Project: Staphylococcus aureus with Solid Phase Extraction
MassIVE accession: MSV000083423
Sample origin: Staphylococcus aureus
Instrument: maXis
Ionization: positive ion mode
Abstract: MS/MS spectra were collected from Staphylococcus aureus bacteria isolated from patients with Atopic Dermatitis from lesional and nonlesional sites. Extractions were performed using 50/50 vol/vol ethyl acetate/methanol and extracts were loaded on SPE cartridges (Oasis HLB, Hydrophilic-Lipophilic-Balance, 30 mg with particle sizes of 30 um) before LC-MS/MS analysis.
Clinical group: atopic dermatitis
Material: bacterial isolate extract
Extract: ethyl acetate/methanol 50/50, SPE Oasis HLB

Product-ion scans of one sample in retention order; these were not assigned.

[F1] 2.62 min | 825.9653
| ProductMz | norm. int. |
| ----- | ----- |
| 126.016 | 73 |
| 177.989 | 72 |
| 245.886 | 58 |
| 417.242 | 93 |
| 490.901 | 60 |
| 581.928 | 103 |
| 658.405 | 76 |
| 693.894 | 73 |
| 695.943 | 83 |
| 825.971 | 999 |

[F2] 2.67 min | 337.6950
| ProductMz | norm. int. |
| ----- | ----- |
| 131.077 | 143 |
| 169.132 | 139 |
| 185.163 | 999 |
| 190.063 | 132 |
| 205.118 | 167 |
| 213.159 | 410 |
| 237.115 | 221 |
| 244.129 | 202 |
| 263.228 | 186 |
| 266.110 | 171 |

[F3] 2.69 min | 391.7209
| ProductMz | norm. int. |
| ----- | ----- |
| 130.050 | 241 |
| 147.080 | 344 |
| 149.018 | 310 |
| 170.095 | 194 |
| 183.111 | 254 |
| 200.139 | 999 |
| 212.094 | 213 |
| 228.133 | 451 |
| 248.122 | 636 |
| 292.991 | 207 |

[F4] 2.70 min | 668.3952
| ProductMz | norm. int. |
| ----- | ----- |
| 183.146 | 770 |
| 211.125 | 312 |
| 211.147 | 654 |
| 255.045 | 225 |
| 308.182 | 233 |
| 409.244 | 252 |
| 509.451 | 252 |
| 555.316 | 710 |
| 556.316 | 353 |
| 668.386 | 999 |

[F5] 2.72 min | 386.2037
| ProductMz | norm. int. |
| ----- | ----- |
| 91.059 | 230 |
| 96.082 | 194 |
| 140.050 | 212 |
| 147.095 | 165 |
| 149.132 | 200 |
| 243.149 | 685 |
| 244.148 | 200 |
| 255.132 | 165 |
| 271.144 | 230 |
| 386.206 | 999 |

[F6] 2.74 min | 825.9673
| ProductMz | norm. int. |
| ----- | ----- |
| 226.150 | 103 |
| 245.893 | 117 |
| 294.943 | 101 |
| 355.901 | 103 |
| 357.920 | 153 |
| 471.915 | 103 |
| 513.266 | 105 |
| 581.935 | 119 |
| 673.282 | 105 |
| 825.962 | 999 |

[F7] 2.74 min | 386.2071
| ProductMz | norm. int. |
| ----- | ----- |
| 121.081 | 99 |
| 197.130 | 115 |
| 220.122 | 141 |
| 243.149 | 239 |
| 271.144 | 97 |
| 289.120 | 97 |
| 289.156 | 168 |
| 347.087 | 124 |
| 354.164 | 115 |
| 386.209 | 999 |

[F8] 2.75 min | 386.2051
| ProductMz | norm. int. |
| ----- | ----- |
| 96.081 | 89 |
| 140.067 | 86 |
| 146.103 | 187 |
| 229.150 | 89 |
| 243.149 | 464 |
| 261.163 | 95 |
| 267.946 | 141 |
| 271.141 | 214 |
| 289.153 | 225 |
| 386.206 | 999 |

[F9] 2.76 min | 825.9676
| ProductMz | norm. int. |
| ----- | ----- |
| 254.927 | 65 |
| 263.911 | 56 |
| 299.927 | 78 |
| 358.888 | 136 |
| 359.851 | 63 |
| 359.905 | 66 |
| 471.921 | 67 |
| 519.205 | 68 |
| 693.938 | 99 |
| 825.969 | 999 |

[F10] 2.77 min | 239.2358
| ProductMz | norm. int. |
| ----- | ----- |
| 81.060 | 999 |
| 105.029 | 961 |
| 204.101 | 321 |
| 221.997 | 829 |

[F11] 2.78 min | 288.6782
| ProductMz | norm. int. |
| ----- | ----- |
| 86.098 | 84 |
| 110.071 | 430 |
| 116.070 | 999 |
| 117.072 | 52 |
| 138.069 | 23 |
| 178.134 | 68 |
| 223.154 | 131 |
| 229.157 | 16 |
| 251.150 | 468 |
| 252.151 | 100 |

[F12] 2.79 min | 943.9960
| ProductMz | norm. int. |
| ----- | ----- |
| 223.158 | 113 |
| 269.118 | 102 |
| 341.970 | 115 |
| 348.185 | 106 |
| 404.496 | 129 |
| 432.919 | 106 |
| 455.010 | 108 |
| 485.492 | 265 |
| 602.041 | 113 |
| 943.986 | 999 |

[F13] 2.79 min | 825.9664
| ProductMz | norm. int. |
| ----- | ----- |
| 235.118 | 195 |
| 263.912 | 200 |
| 264.875 | 162 |
| 272.940 | 168 |
| 301.084 | 246 |
| 561.975 | 165 |
| 581.933 | 217 |
| 695.945 | 217 |
| 823.008 | 195 |
| 825.958 | 999 |

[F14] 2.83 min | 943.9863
| ProductMz | norm. int. |
| ----- | ----- |
| 173.075 | 107 |
| 203.028 | 120 |
| 245.125 | 154 |
| 362.191 | 105 |
| 529.164 | 120 |
| 567.137 | 135 |
| 599.268 | 105 |
| 922.017 | 116 |
| 942.449 | 128 |
| 943.985 | 999 |

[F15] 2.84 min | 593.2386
| ProductMz | norm. int. |
| ----- | ----- |
| 129.053 | 100 |
| 197.164 | 137 |
| 203.071 | 137 |
| 228.131 | 100 |
| 243.147 | 153 |
| 266.127 | 96 |
| 267.112 | 119 |
| 551.163 | 121 |
| 591.346 | 97 |
| 593.237 | 999 |

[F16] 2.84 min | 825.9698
| ProductMz | norm. int. |
| ----- | ----- |
| 212.103 | 92 |
| 245.903 | 108 |
| 250.901 | 98 |
| 282.902 | 83 |
| 359.892 | 81 |
| 366.065 | 111 |
| 449.904 | 80 |
| 467.921 | 94 |
| 471.887 | 115 |
| 825.970 | 999 |

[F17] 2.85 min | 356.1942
| ProductMz | norm. int. |
| ----- | ----- |
| 154.056 | 103 |
| 284.140 | 68 |
| 313.102 | 80 |
| 332.109 | 55 |
| 341.138 | 67 |
| 356.192 | 999 |

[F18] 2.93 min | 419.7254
| ProductMz | norm. int. |
| ----- | ----- |
| 155.081 | 148 |
| 213.092 | 73 |
| 230.069 | 78 |
| 230.113 | 999 |
| 231.119 | 217 |
| 245.134 | 85 |
| 252.128 | 111 |
| 337.217 | 180 |
| 338.222 | 75 |
| 365.213 | 227 |

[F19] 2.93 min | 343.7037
| ProductMz | norm. int. |
| ----- | ----- |
| 170.059 | 227 |
| 194.137 | 203 |
| 199.106 | 215 |
| 209.142 | 247 |
| 214.126 | 394 |
| 229.153 | 999 |
| 230.156 | 295 |
| 249.089 | 219 |
| 293.179 | 386 |
| 312.181 | 553 |

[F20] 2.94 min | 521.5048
| ProductMz | norm. int. |
| ----- | ----- |
| 104.050 | 441 |
| 116.066 | 558 |
| 195.110 | 418 |
| 197.131 | 511 |
| 233.120 | 470 |
| 245.129 | 999 |
| 261.122 | 895 |
| 312.189 | 871 |
| 360.194 | 749 |
| 446.207 | 430 |

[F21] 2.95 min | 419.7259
| ProductMz | norm. int. |
| ----- | ----- |
| 183.149 | 125 |
| 213.081 | 56 |
| 217.133 | 112 |
| 230.112 | 999 |
| 231.112 | 52 |
| 245.127 | 92 |
| 337.223 | 161 |
| 365.213 | 204 |
| 366.190 | 49 |
| 399.198 | 71 |

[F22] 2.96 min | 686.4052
| ProductMz | norm. int. |
| ----- | ----- |
| 169.105 | 220 |
| 197.111 | 80 |
| 229.152 | 118 |
| 363.168 | 80 |
| 413.235 | 157 |
| 414.230 | 62 |
| 527.268 | 88 |
| 573.316 | 99 |
| 604.341 | 60 |
| 686.399 | 999 |

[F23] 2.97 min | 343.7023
| ProductMz | norm. int. |
| ----- | ----- |
| 120.085 | 57 |
| 163.074 | 82 |
| 169.109 | 151 |
| 183.148 | 115 |
| 197.105 | 68 |
| 214.127 | 206 |
| 224.140 | 108 |
| 229.155 | 999 |
| 230.158 | 205 |
| 311.183 | 133 |

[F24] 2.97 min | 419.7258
| ProductMz | norm. int. |
| ----- | ----- |
| 183.146 | 76 |
| 213.085 | 84 |
| 217.134 | 69 |
| 230.112 | 999 |
| 231.118 | 144 |
| 245.129 | 104 |
| 252.132 | 75 |
| 337.219 | 87 |
| 365.216 | 116 |
| 399.207 | 50 |

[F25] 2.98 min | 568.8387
| ProductMz | norm. int. |
| ----- | ----- |
| 129.102 | 53 |
| 183.145 | 49 |
| 213.083 | 89 |
| 226.115 | 121 |
| 230.113 | 999 |
| 231.114 | 143 |
| 329.177 | 54 |
| 339.206 | 82 |
| 468.245 | 98 |
| 568.843 | 39 |

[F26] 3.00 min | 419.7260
| ProductMz | norm. int. |
| ----- | ----- |
| 155.085 | 69 |
| 183.146 | 84 |
| 213.088 | 74 |
| 217.136 | 78 |
| 230.113 | 999 |
| 231.115 | 88 |
| 245.129 | 78 |
| 337.226 | 101 |
| 365.214 | 187 |
| 399.206 | 66 |

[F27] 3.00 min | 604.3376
| ProductMz | norm. int. |
| ----- | ----- |
| 147.070 | 117 |
| 173.125 | 134 |
| 183.151 | 138 |
| 226.119 | 306 |
| 248.121 | 480 |
| 340.158 | 299 |
| 453.246 | 211 |
| 555.311 | 999 |
| 556.319 | 195 |
| 557.315 | 135 |

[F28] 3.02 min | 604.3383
| ProductMz | norm. int. |
| ----- | ----- |
| 147.078 | 290 |
| 173.127 | 174 |
| 226.119 | 220 |
| 248.124 | 600 |
| 312.157 | 124 |
| 340.157 | 387 |
| 453.250 | 227 |
| 458.255 | 129 |
| 555.312 | 999 |
| 556.316 | 379 |

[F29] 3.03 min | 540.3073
| ProductMz | norm. int. |
| ----- | ----- |
| 155.116 | 52 |
| 169.134 | 91 |
| 200.139 | 461 |
| 215.137 | 999 |
| 228.130 | 273 |
| 270.159 | 67 |
| 308.193 | 77 |
| 316.187 | 76 |
| 391.229 | 88 |
| 426.264 | 63 |

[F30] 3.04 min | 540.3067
| ProductMz | norm. int. |
| ----- | ----- |
| 183.110 | 86 |
| 200.138 | 692 |
| 215.137 | 999 |
| 216.143 | 100 |
| 228.133 | 365 |
| 294.179 | 108 |
| 308.199 | 106 |
| 316.186 | 164 |
| 409.239 | 110 |
| 537.306 | 83 |

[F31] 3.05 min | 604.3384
| ProductMz | norm. int. |
| ----- | ----- |
| 147.078 | 251 |
| 226.119 | 233 |
| 248.121 | 438 |
| 268.157 | 83 |
| 340.160 | 231 |
| 453.230 | 97 |
| 537.298 | 96 |
| 555.218 | 80 |
| 555.312 | 999 |
| 556.313 | 384 |

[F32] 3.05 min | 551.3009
| ProductMz | norm. int. |
| ----- | ----- |
| 200.136 | 999 |
| 215.137 | 462 |
| 228.134 | 545 |
| 229.161 | 224 |
| 235.124 | 196 |
| 250.121 | 402 |
| 326.207 | 548 |
| 389.690 | 196 |
| 444.176 | 175 |
| 551.297 | 263 |

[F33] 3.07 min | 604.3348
| ProductMz | norm. int. |
| ----- | ----- |
| 147.075 | 369 |
| 227.124 | 203 |
| 248.122 | 471 |
| 300.192 | 317 |
| 340.160 | 488 |
| 341.125 | 193 |
| 453.244 | 293 |
| 458.257 | 265 |
| 555.310 | 999 |
| 556.320 | 413 |

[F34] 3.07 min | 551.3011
| ProductMz | norm. int. |
| ----- | ----- |
| 155.090 | 270 |
| 200.137 | 999 |
| 228.132 | 709 |
| 229.118 | 350 |
| 229.156 | 693 |
| 326.203 | 995 |
| 327.211 | 330 |
| 342.919 | 258 |
| 405.202 | 298 |
| 531.290 | 322 |

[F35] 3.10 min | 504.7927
| ProductMz | norm. int. |
| ----- | ----- |
| 213.087 | 186 |
| 215.137 | 62 |
| 230.113 | 999 |
| 231.123 | 117 |
| 252.189 | 52 |
| 256.141 | 52 |
| 280.158 | 52 |
| 339.195 | 65 |
| 440.230 | 58 |
| 468.262 | 94 |

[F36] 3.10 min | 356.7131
| ProductMz | norm. int. |
| ----- | ----- |
| 152.117 | 188 |
| 170.139 | 179 |
| 180.072 | 245 |
| 216.121 | 153 |
| 229.157 | 999 |
| 240.136 | 156 |
| 270.064 | 159 |
| 292.180 | 156 |
| 310.161 | 162 |
| 314.988 | 153 |

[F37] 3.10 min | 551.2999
| ProductMz | norm. int. |
| ----- | ----- |
| 199.180 | 199 |
| 200.139 | 290 |
| 222.963 | 209 |
| 226.117 | 230 |
| 228.135 | 430 |
| 235.119 | 202 |
| 321.929 | 258 |
| 325.182 | 184 |
| 326.209 | 999 |
| 333.226 | 171 |

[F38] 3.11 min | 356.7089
| ProductMz | norm. int. |
| ----- | ----- |
| 129.067 | 137 |
| 197.129 | 179 |
| 216.124 | 127 |
| 223.114 | 115 |
| 229.153 | 999 |
| 230.157 | 175 |
| 240.143 | 368 |
| 257.133 | 130 |
| 336.216 | 122 |
| 337.202 | 130 |

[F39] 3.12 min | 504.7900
| ProductMz | norm. int. |
| ----- | ----- |
| 169.132 | 42 |
| 213.086 | 48 |
| 226.118 | 95 |
| 227.114 | 56 |
| 230.112 | 999 |
| 231.109 | 61 |
| 325.189 | 62 |
| 329.178 | 105 |
| 339.203 | 45 |
| 468.244 | 66 |

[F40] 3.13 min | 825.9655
| ProductMz | norm. int. |
| ----- | ----- |
| 215.128 | 134 |
| 245.893 | 144 |
| 247.893 | 115 |
| 263.905 | 86 |
| 336.881 | 88 |
| 337.911 | 87 |
| 469.871 | 88 |
| 583.924 | 83 |
| 693.937 | 149 |
| 825.966 | 999 |

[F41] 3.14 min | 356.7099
| ProductMz | norm. int. |
| ----- | ----- |
| 102.054 | 132 |
| 181.081 | 125 |
| 183.125 | 120 |
| 216.117 | 119 |
| 229.153 | 999 |
| 230.152 | 117 |
| 240.146 | 208 |
| 240.235 | 94 |
| 321.182 | 185 |
| 337.208 | 112 |

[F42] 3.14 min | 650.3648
| ProductMz | norm. int. |
| ----- | ----- |
| 195.111 | 466 |
| 211.144 | 226 |
| 215.133 | 223 |
| 226.114 | 596 |
| 230.117 | 999 |
| 235.110 | 230 |
| 249.095 | 317 |
| 428.213 | 677 |
| 429.218 | 456 |
| 650.370 | 257 |

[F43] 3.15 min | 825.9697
| ProductMz | norm. int. |
| ----- | ----- |
| 263.898 | 66 |
| 321.930 | 59 |
| 337.896 | 62 |
| 347.152 | 71 |
| 349.211 | 94 |
| 451.937 | 58 |
| 469.927 | 66 |
| 582.904 | 107 |
| 693.975 | 118 |
| 825.966 | 999 |

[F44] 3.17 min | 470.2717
| ProductMz | norm. int. |
| ----- | ----- |
| 118.090 | 630 |
| 120.081 | 621 |
| 226.159 | 666 |
| 229.139 | 513 |
| 230.152 | 585 |
| 245.138 | 999 |
| 279.168 | 468 |
| 297.134 | 549 |
| 342.180 | 477 |
| 426.209 | 549 |

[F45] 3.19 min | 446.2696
| ProductMz | norm. int. |
| ----- | ----- |
| 182.118 | 250 |
| 211.142 | 467 |
| 226.115 | 571 |
| 227.820 | 189 |
| 229.155 | 495 |
| 305.136 | 177 |
| 324.861 | 238 |
| 326.211 | 999 |
| 327.208 | 183 |
| 340.158 | 272 |

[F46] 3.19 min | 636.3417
| ProductMz | norm. int. |
| ----- | ----- |
| 229.160 | 367 |
| 233.130 | 497 |
| 234.154 | 314 |
| 261.124 | 999 |
| 279.141 | 251 |
| 333.207 | 314 |
| 376.186 | 614 |
| 377.186 | 255 |
| 527.259 | 314 |
| 636.346 | 591 |

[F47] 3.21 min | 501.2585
| ProductMz | norm. int. |
| ----- | ----- |
| 155.075 | 71 |
| 173.127 | 77 |
| 183.146 | 87 |
| 230.111 | 999 |
| 231.113 | 117 |
| 245.135 | 109 |
| 301.181 | 62 |
| 329.183 | 56 |
| 337.223 | 65 |
| 348.194 | 61 |

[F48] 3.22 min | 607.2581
| ProductMz | norm. int. |
| ----- | ----- |
| 84.044 | 79 |
| 323.142 | 73 |
| 340.166 | 68 |
| 417.168 | 80 |
| 417.195 | 123 |
| 418.173 | 84 |
| 568.174 | 75 |
| 604.345 | 80 |
| 605.283 | 87 |
| 607.255 | 999 |

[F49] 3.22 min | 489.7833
| ProductMz | norm. int. |
| ----- | ----- |
| 173.121 | 175 |
| 201.124 | 619 |
| 226.117 | 340 |
| 229.151 | 878 |
| 230.156 | 215 |
| 326.205 | 999 |
| 327.212 | 199 |
| 340.162 | 340 |
| 341.156 | 225 |
| 453.242 | 316 |

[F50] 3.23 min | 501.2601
| ProductMz | norm. int. |
| ----- | ----- |
| 173.133 | 76 |
| 183.147 | 60 |
| 213.089 | 112 |
| 215.144 | 78 |
| 230.114 | 999 |
| 231.116 | 150 |
| 245.130 | 70 |
| 252.136 | 56 |
| 337.218 | 92 |
| 340.160 | 67 |

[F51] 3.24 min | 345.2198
| ProductMz | norm. int. |
| ----- | ----- |
| 110.047 | 150 |
| 110.072 | 560 |
| 162.067 | 171 |
| 178.131 | 215 |
| 188.112 | 161 |
| 223.152 | 307 |
| 229.152 | 999 |
| 230.158 | 332 |
| 251.145 | 638 |
| 252.144 | 186 |

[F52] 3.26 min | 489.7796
| ProductMz | norm. int. |
| ----- | ----- |
| 173.130 | 159 |
| 174.129 | 139 |
| 201.123 | 324 |
| 226.112 | 209 |
| 229.158 | 334 |
| 244.122 | 101 |
| 326.207 | 999 |
| 327.208 | 140 |
| 340.163 | 108 |
| 453.251 | 178 |

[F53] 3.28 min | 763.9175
| ProductMz | norm. int. |
| ----- | ----- |
| 111.074 | 424 |
| 173.129 | 979 |
| 205.118 | 394 |
| 215.138 | 999 |
| 226.124 | 414 |
| 257.017 | 353 |
| 266.121 | 358 |
| 340.162 | 822 |
| 517.236 | 353 |
| 653.357 | 772 |

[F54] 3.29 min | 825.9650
| ProductMz | norm. int. |
| ----- | ----- |
| 192.964 | 61 |
| 247.878 | 71 |
| 337.903 | 145 |
| 413.229 | 85 |
| 457.960 | 76 |
| 570.147 | 100 |
| 581.942 | 66 |
| 675.981 | 70 |
| 693.849 | 87 |
| 825.957 | 999 |

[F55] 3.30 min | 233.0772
| ProductMz | norm. int. |
| ----- | ----- |
| 204.137 | 121 |
| 206.987 | 108 |
| 233.076 | 999 |

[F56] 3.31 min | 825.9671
| ProductMz | norm. int. |
| ----- | ----- |
| 183.156 | 115 |
| 241.945 | 127 |
| 252.146 | 110 |
| 285.123 | 130 |
| 435.690 | 115 |
| 469.918 | 169 |
| 581.702 | 117 |
| 595.052 | 110 |
| 693.948 | 140 |
| 825.965 | 999 |

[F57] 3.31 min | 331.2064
| ProductMz | norm. int. |
| ----- | ----- |
| 203.176 | 95 |
| 217.102 | 89 |
| 266.120 | 116 |
| 271.082 | 103 |
| 289.081 | 48 |
| 312.112 | 85 |
| 331.208 | 999 |

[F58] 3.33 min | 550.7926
| ProductMz | norm. int. |
| ----- | ----- |
| 183.149 | 87 |
| 213.086 | 83 |
| 217.131 | 80 |
| 230.112 | 999 |
| 231.112 | 138 |
| 235.143 | 126 |
| 245.128 | 86 |
| 263.139 | 159 |
| 337.221 | 217 |
| 365.218 | 130 |

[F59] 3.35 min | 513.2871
| ProductMz | norm. int. |
| ----- | ----- |
| 167.120 | 53 |
| 171.148 | 239 |
| 199.143 | 185 |
| 217.134 | 72 |
| 227.101 | 58 |
| 245.112 | 999 |
| 246.121 | 98 |
| 342.181 | 98 |
| 414.219 | 99 |
| 455.268 | 144 |

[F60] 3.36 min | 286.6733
| ProductMz | norm. int. |
| ----- | ----- |
| 86.099 | 201 |
| 87.094 | 185 |
| 120.080 | 687 |
| 132.104 | 999 |
| 167.117 | 259 |
| 169.134 | 520 |
| 174.128 | 225 |
| 194.121 | 190 |
| 195.115 | 291 |
| 197.122 | 560 |

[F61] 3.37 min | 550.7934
| ProductMz | norm. int. |
| ----- | ----- |
| 183.149 | 101 |
| 217.132 | 151 |
| 218.139 | 76 |
| 230.113 | 999 |
| 231.117 | 226 |
| 235.144 | 156 |
| 240.175 | 127 |
| 252.130 | 112 |
| 263.136 | 189 |
| 337.218 | 139 |

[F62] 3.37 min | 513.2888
| ProductMz | norm. int. |
| ----- | ----- |
| 171.148 | 190 |
| 195.114 | 224 |
| 199.141 | 251 |
| 245.076 | 283 |
| 245.116 | 999 |
| 246.120 | 377 |
| 261.166 | 175 |
| 334.098 | 175 |
| 342.185 | 236 |
| 427.276 | 359 |

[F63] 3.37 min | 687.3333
| ProductMz | norm. int. |
| ----- | ----- |
| 167.079 | 197 |
| 229.153 | 999 |
| 230.152 | 244 |
| 235.099 | 220 |
| 288.124 | 191 |
| 310.134 | 197 |
| 440.243 | 735 |
| 441.252 | 248 |
| 534.209 | 205 |
| 685.377 | 210 |

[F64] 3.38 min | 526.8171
| ProductMz | norm. int. |
| ----- | ----- |
| 155.082 | 642 |
| 162.100 | 348 |
| 183.128 | 294 |
| 229.157 | 999 |
| 300.171 | 338 |
| 302.149 | 319 |
| 354.240 | 280 |
| 410.249 | 294 |
| 474.743 | 280 |
| 523.342 | 285 |

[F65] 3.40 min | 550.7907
| ProductMz | norm. int. |
| ----- | ----- |
| 136.078 | 368 |
| 183.147 | 277 |
| 203.143 | 216 |
| 230.115 | 999 |
| 231.108 | 213 |
| 259.946 | 269 |
| 321.930 | 199 |
| 327.248 | 216 |
| 337.221 | 208 |
| 342.896 | 202 |

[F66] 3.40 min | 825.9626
| ProductMz | norm. int. |
| ----- | ----- |
| 198.117 | 122 |
| 244.881 | 161 |
| 245.893 | 154 |
| 266.881 | 127 |
| 322.036 | 152 |
| 356.891 | 116 |
| 472.902 | 118 |
| 581.942 | 175 |
| 693.949 | 266 |
| 825.971 | 999 |

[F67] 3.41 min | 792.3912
| ProductMz | norm. int. |
| ----- | ----- |
| 199.103 | 253 |
| 217.134 | 295 |
| 227.102 | 822 |
| 229.158 | 297 |
| 245.132 | 233 |
| 326.163 | 322 |
| 383.230 | 393 |
| 473.236 | 206 |
| 790.411 | 704 |
| 792.399 | 999 |

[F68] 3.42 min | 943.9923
| ProductMz | norm. int. |
| ----- | ----- |
| 204.126 | 102 |
| 375.028 | 102 |
| 415.215 | 104 |
| 529.288 | 100 |
| 555.728 | 212 |
| 577.825 | 130 |
| 619.232 | 100 |
| 647.085 | 150 |
| 908.376 | 98 |
| 943.990 | 999 |

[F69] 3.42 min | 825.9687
| ProductMz | norm. int. |
| ----- | ----- |
| 254.923 | 101 |
| 262.884 | 122 |
| 266.885 | 116 |
| 319.926 | 92 |
| 339.021 | 101 |
| 451.916 | 93 |
| 470.854 | 98 |
| 528.287 | 101 |
| 581.936 | 146 |
| 825.961 | 999 |

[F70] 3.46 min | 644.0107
| ProductMz | norm. int. |
| ----- | ----- |
| 199.103 | 206 |
| 201.119 | 177 |
| 217.093 | 157 |
| 239.063 | 186 |
| 245.128 | 228 |
| 378.128 | 177 |
| 445.183 | 206 |
| 527.321 | 154 |
| 582.190 | 206 |
| 644.010 | 999 |

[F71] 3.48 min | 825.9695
| ProductMz | norm. int. |
| ----- | ----- |
| 230.293 | 79 |
| 245.890 | 58 |
| 297.157 | 61 |
| 308.884 | 51 |
| 339.904 | 66 |
| 449.911 | 122 |
| 469.932 | 55 |
| 516.052 | 54 |
| 581.933 | 64 |
| 825.964 | 999 |

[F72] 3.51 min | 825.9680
| ProductMz | norm. int. |
| ----- | ----- |
| 245.867 | 113 |
| 245.894 | 132 |
| 292.107 | 232 |
| 300.190 | 113 |
| 337.901 | 129 |
| 341.927 | 176 |
| 360.181 | 195 |
| 693.950 | 145 |
| 822.428 | 135 |
| 825.961 | 999 |

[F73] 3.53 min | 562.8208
| ProductMz | norm. int. |
| ----- | ----- |
| 118.085 | 286 |
| 171.147 | 275 |
| 199.106 | 136 |
| 199.143 | 368 |
| 227.102 | 233 |
| 245.127 | 212 |
| 342.177 | 180 |
| 344.180 | 999 |
| 345.182 | 219 |
| 472.240 | 141 |

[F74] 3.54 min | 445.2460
| ProductMz | norm. int. |
| ----- | ----- |
| 217.129 | 603 |
| 229.153 | 999 |
| 235.144 | 959 |
| 236.140 | 271 |
| 245.124 | 492 |
| 263.136 | 703 |
| 286.179 | 327 |
| 383.226 | 645 |
| 384.229 | 254 |
| 399.195 | 385 |

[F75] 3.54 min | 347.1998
| ProductMz | norm. int. |
| ----- | ----- |
| 132.098 | 102 |
| 171.148 | 999 |
| 172.154 | 61 |
| 180.000 | 61 |
| 199.146 | 267 |
| 217.138 | 54 |
| 235.114 | 75 |
| 245.126 | 72 |
| 308.212 | 63 |
| 336.158 | 91 |

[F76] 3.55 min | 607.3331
| ProductMz | norm. int. |
| ----- | ----- |
| 120.080 | 315 |
| 173.119 | 223 |
| 185.161 | 311 |
| 213.165 | 230 |
| 230.108 | 999 |
| 240.183 | 280 |
| 243.079 | 211 |
| 245.112 | 307 |
| 245.143 | 246 |
| 594.322 | 300 |

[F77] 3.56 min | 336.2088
| ProductMz | norm. int. |
| ----- | ----- |
| 98.062 | 375 |
| 120.083 | 887 |
| 126.050 | 309 |
| 132.100 | 999 |
| 171.149 | 674 |
| 183.116 | 328 |
| 195.111 | 428 |
| 199.142 | 609 |
| 279.164 | 306 |
| 296.193 | 293 |

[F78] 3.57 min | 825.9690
| ProductMz | norm. int. |
| ----- | ----- |
| 217.138 | 78 |
| 229.922 | 91 |
| 245.887 | 92 |
| 449.927 | 78 |
| 527.292 | 91 |
| 568.263 | 80 |
| 581.932 | 93 |
| 693.942 | 245 |
| 823.411 | 101 |
| 825.963 | 999 |

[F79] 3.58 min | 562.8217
| ProductMz | norm. int. |
| ----- | ----- |
| 118.087 | 433 |
| 171.151 | 590 |
| 199.104 | 459 |
| 199.141 | 431 |
| 227.101 | 397 |
| 245.127 | 334 |
| 342.178 | 302 |
| 344.184 | 999 |
| 427.265 | 296 |
| 455.261 | 310 |

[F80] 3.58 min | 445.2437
| ProductMz | norm. int. |
| ----- | ----- |
| 217.130 | 335 |
| 229.156 | 521 |
| 235.144 | 444 |
| 245.127 | 346 |
| 246.132 | 203 |
| 263.139 | 999 |
| 264.141 | 392 |
| 286.179 | 318 |
| 343.673 | 206 |
| 383.218 | 438 |

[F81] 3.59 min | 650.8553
| ProductMz | norm. int. |
| ----- | ----- |
| 202.124 | 233 |
| 230.114 | 999 |
| 231.107 | 380 |
| 252.127 | 266 |
| 261.122 | 256 |
| 268.833 | 240 |
| 298.164 | 263 |
| 300.188 | 290 |
| 337.222 | 346 |
| 463.260 | 436 |

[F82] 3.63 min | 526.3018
| ProductMz | norm. int. |
| ----- | ----- |
| 131.063 | 257 |
| 171.086 | 384 |
| 199.087 | 249 |
| 250.910 | 284 |
| 263.103 | 236 |
| 267.165 | 275 |
| 280.174 | 244 |
| 413.208 | 305 |
| 487.252 | 236 |
| 526.301 | 999 |

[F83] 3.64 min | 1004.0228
| ProductMz | norm. int. |
| ----- | ----- |
| 176.938 | 191 |
| 212.104 | 188 |
| 213.124 | 249 |
| 304.920 | 172 |
| 343.227 | 205 |
| 401.253 | 213 |
| 597.131 | 141 |
| 688.320 | 155 |
| 943.990 | 999 |
| 944.999 | 407 |

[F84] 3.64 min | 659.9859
| ProductMz | norm. int. |
| ----- | ----- |
| 104.141 | 144 |
| 201.121 | 163 |
| 240.061 | 188 |
| 245.112 | 999 |
| 246.116 | 152 |
| 298.171 | 208 |
| 299.177 | 183 |
| 342.188 | 169 |
| 373.165 | 199 |
| 496.345 | 172 |

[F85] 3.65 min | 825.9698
| ProductMz | norm. int. |
| ----- | ----- |
| 232.918 | 131 |
| 263.905 | 301 |
| 336.894 | 133 |
| 342.190 | 142 |
| 464.190 | 153 |
| 581.914 | 138 |
| 616.304 | 140 |
| 695.800 | 157 |
| 736.107 | 138 |
| 825.966 | 999 |

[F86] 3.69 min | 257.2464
| ProductMz | norm. int. |
| ----- | ----- |
| 111.079 | 647 |
| 153.122 | 590 |
| 154.105 | 568 |
| 191.066 | 352 |
| 201.189 | 999 |
| 215.196 | 250 |
| 233.067 | 749 |
| 238.221 | 545 |

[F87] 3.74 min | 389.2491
| ProductMz | norm. int. |
| ----- | ----- |
| 124.015 | 112 |
| 302.163 | 229 |
| 328.901 | 112 |
| 329.122 | 42 |
| 343.057 | 103 |
| 348.025 | 100 |
| 363.989 | 98 |
| 383.733 | 50 |
| 387.259 | 181 |
| 389.248 | 999 |

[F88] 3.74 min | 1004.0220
| ProductMz | norm. int. |
| ----- | ----- |
| 213.165 | 158 |
| 229.155 | 177 |
| 244.126 | 281 |
| 286.186 | 116 |
| 383.140 | 116 |
| 383.224 | 219 |
| 384.233 | 148 |
| 408.185 | 122 |
| 627.357 | 114 |
| 943.997 | 999 |

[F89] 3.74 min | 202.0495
| ProductMz | norm. int. |
| ----- | ----- |
| 87.032 | 223 |
| 140.897 | 206 |
| 159.974 | 192 |
| 183.016 | 158 |
| 202.050 | 999 |

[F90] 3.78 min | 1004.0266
| ProductMz | norm. int. |
| ----- | ----- |
| 187.146 | 310 |
| 293.089 | 189 |
| 360.189 | 216 |
| 471.217 | 216 |
| 792.438 | 269 |
| 884.075 | 178 |
| 943.980 | 999 |
| 944.989 | 439 |
| 999.880 | 231 |
| 1002.478 | 201 |

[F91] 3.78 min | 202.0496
| ProductMz | norm. int. |
| ----- | ----- |
| 164.928 | 175 |
| 202.050 | 999 |

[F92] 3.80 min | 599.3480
| ProductMz | norm. int. |
| ----- | ----- |
| 169.133 | 113 |
| 197.131 | 134 |
| 217.131 | 131 |
| 230.112 | 131 |
| 245.130 | 114 |
| 279.164 | 86 |
| 331.162 | 125 |
| 473.275 | 999 |
| 474.281 | 179 |
| 509.272 | 89 |

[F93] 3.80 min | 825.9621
| ProductMz | norm. int. |
| ----- | ----- |
| 227.095 | 65 |
| 259.948 | 107 |
| 263.134 | 78 |
| 337.900 | 67 |
| 344.182 | 73 |
| 411.938 | 63 |
| 437.285 | 66 |
| 693.974 | 113 |
| 725.415 | 118 |
| 825.963 | 999 |

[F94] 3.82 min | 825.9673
| ProductMz | norm. int. |
| ----- | ----- |
| 82.948 | 91 |
| 195.122 | 97 |
| 245.888 | 267 |
| 263.903 | 109 |
| 337.898 | 109 |
| 412.916 | 95 |
| 433.947 | 140 |
| 537.302 | 90 |
| 693.935 | 105 |
| 825.966 | 999 |

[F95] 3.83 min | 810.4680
| ProductMz | norm. int. |
| ----- | ----- |
| 167.115 | 52 |
| 197.133 | 66 |
| 200.139 | 62 |
| 263.139 | 128 |
| 308.196 | 97 |
| 360.152 | 81 |
| 360.191 | 999 |
| 361.196 | 210 |
| 409.237 | 84 |
| 459.254 | 92 |

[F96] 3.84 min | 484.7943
| ProductMz | norm. int. |
| ----- | ----- |
| 86.096 | 234 |
| 120.081 | 128 |
| 132.101 | 999 |
| 197.126 | 129 |
| 279.170 | 303 |
| 280.162 | 267 |
| 296.195 | 136 |
| 298.179 | 288 |
| 397.242 | 270 |
| 473.273 | 385 |

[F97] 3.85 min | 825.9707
| ProductMz | norm. int. |
| ----- | ----- |
| 248.088 | 216 |
| 249.132 | 157 |
| 263.907 | 219 |
| 455.257 | 135 |
| 467.921 | 154 |
| 469.922 | 251 |
| 509.262 | 124 |
| 581.945 | 124 |
| 693.947 | 202 |
| 825.967 | 999 |

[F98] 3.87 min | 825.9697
| ProductMz | norm. int. |
| ----- | ----- |
| 244.885 | 96 |
| 469.912 | 112 |
| 471.932 | 67 |
| 478.293 | 67 |
| 567.217 | 84 |
| 582.950 | 72 |
| 693.962 | 84 |
| 699.329 | 77 |
| 823.039 | 66 |
| 825.968 | 999 |

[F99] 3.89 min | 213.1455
| ProductMz | norm. int. |
| ----- | ----- |
| 91.055 | 140 |
| 121.104 | 121 |
| 152.027 | 112 |
| 152.933 | 103 |
| 158.029 | 157 |
| 159.972 | 123 |
| 167.053 | 149 |
| 172.956 | 90 |
| 195.055 | 24 |
| 213.147 | 999 |

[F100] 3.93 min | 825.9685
| ProductMz | norm. int. |
| ----- | ----- |
| 245.108 | 122 |
| 263.905 | 147 |
| 308.197 | 165 |
| 469.911 | 116 |
| 561.913 | 133 |
| 666.863 | 113 |
| 693.970 | 119 |
| 790.818 | 104 |
| 810.982 | 104 |
| 825.971 | 999 |
